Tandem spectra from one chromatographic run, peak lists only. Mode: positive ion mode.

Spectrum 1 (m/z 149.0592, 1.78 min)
149.0623; 100
131.9719; 90
113.9640; 82
140.0823; 10

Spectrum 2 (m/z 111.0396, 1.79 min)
88.0234; 100
87.0000; 54
97.0284; 52
99.0088; 49

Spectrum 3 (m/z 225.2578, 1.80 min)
76.0395; 100
142.0372; 93
106.9449; 90
85.1015; 86
213.1053; 84
127.0370; 76
141.9574; 73
172.9967; 70
137.9680; 63
178.0851; 57
175.2211; 54
175.1869; 37
144.0724; 33
113.9576; 31

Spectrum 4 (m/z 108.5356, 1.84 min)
87.0032; 100
96.0112; 61
99.0163; 44
101.0083; 44
98.0149; 41
86.0053; 35
90.9488; 29

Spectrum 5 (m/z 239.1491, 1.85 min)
89.0599; 100
239.1457; 52
195.1178; 45
149.0175; 28
214.9287; 26
222.0155; 26
197.0273; 25
176.1010; 22
177.1138; 20
133.0884; 19
155.9940; 14
89.1191; 12

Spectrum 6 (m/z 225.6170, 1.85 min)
130.0843; 100
174.1051; 86
149.0588; 75
181.1355; 75
162.0274; 68
162.1109; 68
85.0254; 62
182.9782; 62
155.1782; 59
159.9667; 59
175.1000; 59
208.9555; 54
221.1663; 38
221.2283; 28
164.0301; 25

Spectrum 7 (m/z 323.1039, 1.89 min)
233.0677; 100
277.0986; 68
278.0881; 65
303.9603; 62
189.0348; 56
301.0318; 54
225.2797; 52
265.0800; 52
86.0919; 51
188.0194; 44
295.9147; 44
279.1931; 42
205.0145; 41
251.0821; 38
220.8796; 35
237.0603; 26
276.7009; 18
277.9821; 15
281.9435; 12

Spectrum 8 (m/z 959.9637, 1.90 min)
959.9669; 100
846.9330; 81
883.8192; 65
744.6653; 58
856.5753; 51
639.9172; 50
398.7898; 47
793.3579; 47
822.8094; 47
755.8219; 43
700.8261; 39
673.0057; 38
778.0513; 38
689.0980; 33
855.8715; 29
957.9872; 29
522.8942; 28
958.0480; 28
956.3690; 27
763.3827; 25
901.9421; 25
729.8597; 22
660.9105; 17
853.6165; 16
496.1085; 12
579.9897; 12
940.4092; 10
796.3451; 6
824.5553; 6

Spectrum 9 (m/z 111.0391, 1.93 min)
96.0080; 100
99.0136; 90
79.0168; 45
88.0209; 44
87.0055; 42
97.0226; 28
89.0178; 27
100.9104; 15
99.1389; 6

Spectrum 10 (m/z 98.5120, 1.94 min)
98.5112; 100
88.0227; 67

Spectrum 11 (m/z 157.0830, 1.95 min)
140.0681; 100

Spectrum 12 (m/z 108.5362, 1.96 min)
105.0130; 100
87.0009; 97
99.9680; 89
99.0202; 86
95.9953; 80
98.8778; 25

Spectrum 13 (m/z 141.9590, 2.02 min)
107.0847; 100
85.0620; 54
87.9593; 44
80.9474; 38
95.0801; 38
124.0190; 38
113.9660; 24

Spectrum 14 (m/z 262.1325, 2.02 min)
151.0775; 100
224.9039; 91
262.1350; 81
259.9812; 73
192.9993; 64
113.0743; 61
235.0475; 61
199.0751; 60
192.9606; 47
239.0139; 20

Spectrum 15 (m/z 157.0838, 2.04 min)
157.0855; 100
116.9887; 48
95.9719; 46
116.9478; 45
139.0858; 42
97.0636; 39
139.9857; 33
115.9781; 26

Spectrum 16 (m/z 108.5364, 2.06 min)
98.5118; 100
96.0109; 78
97.5146; 40

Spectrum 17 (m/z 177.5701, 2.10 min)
166.0632; 100
158.9650; 44
157.0559; 42
149.0369; 37
141.9518; 36
159.9691; 34
151.0971; 27
161.0900; 27
90.8653; 4

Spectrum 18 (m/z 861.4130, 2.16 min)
755.9637; 100
587.2563; 91
257.0727; 68
588.2574; 64
729.4459; 64
356.0850; 58
373.0987; 55
772.3171; 55
280.0042; 54
297.1370; 52
555.0153; 50
312.9994; 47
836.2696; 47
604.2176; 46
822.7635; 46
794.1641; 45
330.1119; 44
459.1608; 44
209.0216; 43
589.2731; 43
329.1339; 42
634.2571; 41
730.2999; 41
322.0104; 41
310.1396; 40
707.3613; 38
457.0887; 37
487.0422; 37
260.7126; 35
751.4503; 35
473.9915; 33
586.8075; 33
252.0835; 32
612.9959; 32
677.3236; 31
366.3232; 30

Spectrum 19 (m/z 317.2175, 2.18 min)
317.2180; 100
156.0064; 33
231.0569; 28
84.0877; 25
191.0407; 25
239.1062; 24
150.0604; 23
149.0587; 22
265.9773; 20
215.1106; 20
282.1756; 20
206.0833; 19
118.0857; 19
151.0751; 18
145.1146; 16
189.1304; 16
213.0472; 15
299.2135; 15
247.0214; 14
273.0426; 13
301.1284; 9
308.7165; 9
198.0723; 5
188.0385; 2
216.1486; 2

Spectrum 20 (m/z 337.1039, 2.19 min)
337.1007; 100
109.0645; 25
311.2610; 23
219.8674; 19
275.1357; 19
187.1509; 16
128.9486; 13
211.1105; 13

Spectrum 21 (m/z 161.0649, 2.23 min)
161.0635; 100
143.9985; 46
131.9753; 41
129.0209; 29
139.0513; 29
144.0677; 28
130.9861; 25
141.9614; 22
125.9839; 6

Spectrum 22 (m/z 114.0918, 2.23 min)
114.0921; 100
114.0616; 16
114.2464; 5

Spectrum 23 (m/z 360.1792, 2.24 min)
163.0760; 100
211.0038; 41
105.0349; 38
250.0835; 35
181.0875; 33
135.0440; 31
155.0669; 31
222.1787; 31
337.1053; 31
181.0581; 30
227.0288; 30
283.2738; 29
203.0809; 28
280.8267; 28
95.0860; 27
167.0611; 27
137.0566; 22
260.0168; 22
273.1184; 20
207.9655; 19
210.0664; 18
164.0811; 17
302.0815; 17
297.1816; 17
198.0501; 15
158.0917; 12
291.8766; 11
259.1584; 8
206.9519; 3

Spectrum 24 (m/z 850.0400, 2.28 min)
807.9956; 100
675.9744; 58
850.0406; 52
786.0568; 48
197.1335; 42
776.5108; 42
563.9872; 39
381.8676; 38
734.1411; 36
715.4688; 35
790.8293; 35
847.7723; 35
481.0377; 33
244.9171; 32
279.0405; 31
411.9453; 31
808.0060; 31
355.1930; 31
712.4571; 31
299.9259; 30
501.1504; 30
254.9545; 29
469.9409; 29
523.9813; 29
543.9533; 29
283.0964; 28
376.0282; 28
338.9289; 28
748.6090; 27
536.1461; 26
805.2221; 26
588.8322; 26
326.9558; 25
355.0956; 25
256.9549; 23
792.2051; 23

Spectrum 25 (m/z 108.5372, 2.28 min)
98.5134; 100
87.0074; 44
97.5127; 30
90.9450; 24
91.6649; 3

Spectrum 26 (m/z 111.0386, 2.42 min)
99.0121; 100
87.0036; 50
111.0394; 39
88.0227; 37
74.9754; 22
106.1139; 19
96.9990; 17

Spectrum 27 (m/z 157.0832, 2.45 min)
157.0826; 100
120.9850; 51
147.0680; 44
142.0821; 37
102.9696; 26

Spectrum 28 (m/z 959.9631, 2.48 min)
959.9765; 100
891.3231; 60
140.0682; 55
231.0238; 52
511.1063; 50
676.8998; 50
793.0446; 49
396.2058; 48
706.0353; 46
829.2887; 46
864.9448; 45
940.9948; 45
376.0320; 44
291.0891; 43
227.0467; 42
309.0031; 42
706.1093; 42
659.0772; 40
438.1680; 39
586.7116; 38
828.4645; 38
401.3784; 38
826.4288; 38
435.1812; 37
543.9487; 37
924.8077; 37
177.0891; 36
324.1474; 36
817.9244; 35
434.9987; 33
692.6878; 33
531.1819; 32
469.9539; 30
880.2770; 30
355.0244; 29
861.2246; 29

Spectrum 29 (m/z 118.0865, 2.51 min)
118.0865; 100
104.6630; 14

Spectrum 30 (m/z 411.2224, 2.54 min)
111.0479; 100
230.9484; 39
90.9924; 37
199.0950; 37
156.0661; 36
369.2133; 35
411.2227; 34
242.9364; 33
296.0313; 33
341.2423; 30
409.1851; 30
146.9717; 29
369.1408; 28
192.0782; 27
305.1575; 27
327.1249; 25
342.8563; 25
395.1502; 23
324.9677; 22
372.2294; 20
181.0822; 9
289.0443; 7
90.9318; 4

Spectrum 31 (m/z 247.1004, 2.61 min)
247.0997; 100
135.0509; 43
228.0693; 29
212.0735; 28
111.1233; 27
167.0379; 27
233.0709; 26
202.9704; 25
229.1063; 25
229.0381; 23
189.0404; 22
203.0780; 19
133.1059; 18
125.0929; 17
235.7920; 17

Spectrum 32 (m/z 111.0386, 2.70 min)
99.0106; 100
91.0266; 65
88.0210; 63
87.0065; 58
98.0278; 55
97.0246; 54
96.0129; 49
78.9991; 44
95.0821; 23
99.1271; 19

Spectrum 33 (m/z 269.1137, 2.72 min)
269.1164; 100
166.0528; 99
225.0892; 49
139.0584; 44
85.1007; 44
137.0590; 44
220.0297; 44
180.0244; 39
190.0640; 38
193.0299; 37
170.1015; 37
191.1701; 37
247.0935; 34
139.9788; 33
208.0257; 32
233.1256; 32
247.0341; 32
183.0787; 31
244.0841; 31
253.1675; 31
227.9913; 31
177.1156; 30
183.1720; 30
245.0447; 30
165.0885; 29
251.1337; 29
253.8512; 29
142.1367; 28
232.9101; 28
250.9393; 27
191.1014; 24
207.0348; 21
207.0148; 19
226.9359; 16

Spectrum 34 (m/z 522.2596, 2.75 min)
522.2599; 100
179.0468; 15
264.0197; 14
183.0294; 14
163.0768; 14
115.0574; 13
444.9812; 12
145.9516; 11
323.9435; 11
435.0735; 11
308.1023; 11
502.3047; 11
406.9976; 11
472.9970; 11
507.4951; 10
392.0463; 10
140.1411; 9
465.1141; 9
484.2959; 9
278.9775; 9
498.4937; 9
184.8358; 8
307.1052; 8
267.1589; 8
448.9317; 8
301.7257; 8
419.1666; 8
459.2379; 8
344.1641; 7
476.9872; 7
463.1312; 6
318.0243; 6
430.3800; 6
460.2864; 6
419.0934; 6
499.2219; 5

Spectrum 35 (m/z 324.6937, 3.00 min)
220.1300; 100
133.0866; 87
89.0590; 78
219.1221; 64
263.1565; 57
177.1076; 50
163.1022; 47
210.1153; 46
111.0422; 45
229.0881; 42
316.1767; 40
250.1432; 39
283.1587; 39
241.1456; 38
232.1250; 38
87.0444; 36
177.1262; 36
262.1463; 36
127.0370; 35
129.0528; 35
307.2201; 35
317.1883; 35
323.1424; 35
131.0757; 34
247.0309; 34
239.1217; 34
261.1324; 34
122.0655; 33
188.1068; 32
197.1097; 32
107.0581; 31
135.0763; 31
137.0380; 31
201.1562; 31
112.0452; 30
307.2654; 30

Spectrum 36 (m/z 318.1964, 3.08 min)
133.0863; 100
89.0588; 88
177.1128; 57
124.0821; 35
155.1001; 33
199.1243; 27
102.0672; 23
146.0928; 22
221.1394; 20
107.0725; 17
178.1187; 16
90.0637; 16
80.0532; 15
87.0408; 14
154.9184; 10
177.0559; 9
263.1483; 9
291.9716; 9
120.0902; 9
164.1002; 9
142.0918; 9
169.9771; 8
175.0912; 8
315.0958; 8
167.0662; 8
212.1372; 8
177.1443; 8
318.1916; 8
141.0510; 8
219.1165; 7
120.9457; 7
289.1761; 7
142.9984; 7
265.1630; 7
210.9229; 7
309.1954; 7

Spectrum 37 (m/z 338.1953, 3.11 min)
111.0472; 100
89.0599; 79
155.0754; 68
133.0877; 55
199.1258; 50
232.1280; 50
251.0779; 50
212.0533; 49
177.1129; 46
166.0939; 45
185.1007; 45
188.1019; 45
144.0748; 44
319.2074; 40
102.0660; 38
130.0526; 38
112.8758; 38
233.1377; 38
329.1907; 38
87.0408; 37
261.1367; 35
164.1218; 34
283.0864; 34
255.0529; 32
316.1906; 31
207.1321; 30
182.1323; 29
141.1218; 29
239.1002; 27

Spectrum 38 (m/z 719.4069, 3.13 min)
719.4007; 100
155.0687; 25
140.0692; 18
111.0423; 16
133.0844; 15
99.0469; 14
717.2288; 13
261.1325; 12
331.1640; 12
239.1482; 12
183.9530; 10
481.1708; 9
700.0844; 9
176.1037; 8
359.1715; 8
89.0589; 8
283.1696; 8
327.1935; 8
543.3043; 8
632.9765; 7
134.0916; 7
367.2029; 7
125.0573; 7
349.2040; 7
605.2885; 7
209.1367; 7
220.1269; 7
303.1465; 7
259.1135; 6
300.1083; 6
130.0548; 6
243.1269; 6
504.1016; 6
129.0525; 6
173.0866; 6
177.1128; 6

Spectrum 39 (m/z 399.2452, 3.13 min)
99.0446; 100
382.2127; 98
187.0748; 96
241.1399; 88
252.1310; 78
330.1061; 74
383.1491; 67
291.1023; 66
133.0866; 65
205.0829; 62
296.1577; 62
293.0759; 61
369.1342; 59
100.0535; 58
263.1450; 57
184.0528; 56
315.0889; 56
390.7310; 54
368.1177; 54
119.0815; 52
155.0891; 52
95.0472; 51
133.1081; 51
229.0881; 51
308.0638; 51
322.0820; 50
351.9447; 50
381.0949; 49
272.1598; 48
381.1453; 47
311.2015; 46
364.8373; 46
321.0825; 46
189.0977; 45
205.0174; 45
285.1739; 45

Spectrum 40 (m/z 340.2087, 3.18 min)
89.0588; 100
155.0968; 68
133.0904; 47
124.0789; 42
177.1095; 41
102.0740; 29
305.1676; 26
208.1317; 26
219.1429; 26
313.9568; 26
80.0540; 25
175.0957; 25
87.0463; 25
199.1229; 24
146.0946; 23
211.0874; 23
147.0994; 22
131.0679; 22
219.1223; 20
105.0416; 20
164.1090; 20
246.2378; 19
309.1888; 18
338.1187; 17
111.0712; 17
221.1375; 17
114.1295; 16
229.0730; 16
263.0740; 16
265.1675; 16
301.1389; 15
223.1307; 15
293.0833; 14
321.1799; 13
177.1869; 12
202.0424; 9

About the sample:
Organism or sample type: Homo sapiens
Acquired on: maXis
Run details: time: week 8; clinical group: healthy; material: skin swab, Armpit; treatment: personal products resumed; method: C18 positive ESI, maXis Q-TOF
Title: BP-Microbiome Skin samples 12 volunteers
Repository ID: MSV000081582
